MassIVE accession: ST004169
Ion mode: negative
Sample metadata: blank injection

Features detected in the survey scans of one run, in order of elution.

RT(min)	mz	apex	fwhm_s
1.04	213.1483	1.3e5	20
1.04	325.1829	1.3e5	15
1.04	134.0345	1.2e5	24
1.04	258.0047	1.2e5	26
1.04	162.0061	1.0e5	27
1.04	125.0358	9.6e4	22
1.07	90.0082	1.5e5	169
1.07	151.0496	1.4e5	62
1.07	193.0251	1.3e5	14
1.07	330.2898	8.3e4	14
1.10	153.0189	1.4e5	38
1.10	142.0143	1.3e5	20
1.10	310.0106	1.2e5	20
1.10	155.0446	1.1e5	10
1.10	237.0154	1.1e5	18
1.14	159.0014	1.3e5	33
1.14	248.0317	1.0e5	10
1.14	143.9341	1.0e5	18
1.14	232.0252	9.5e4	27
1.17	103.9974	1.4e5	65
1.17	270.0259	1.3e5	14
1.17	95.0236	1.1e5	31
1.17	186.9965	1.0e5	29
1.17	266.0883	8.4e4	14
1.24	249.9994	1.6e5	49
1.24	215.0198	1.2e5	18
1.24	218.0230	1.2e5	16
1.24	157.9635	1.0e5	18
1.24	316.0210	1.0e5	17
1.24	211.0078	1.0e5	15
1.27	257.1384	1.4e5	71
1.27	297.0265	1.3e5	55
1.27	259.0095	9.1e4	18
1.30	178.0143	1.4e5	45
1.30	220.0361	1.2e5	43
1.34	238.1071	1.7e5	26
1.34	311.0422	1.5e5	40
1.34	153.0290	1.3e5	10
1.34	186.1121	1.2e5	32
1.34	149.9438	1.1e5	29
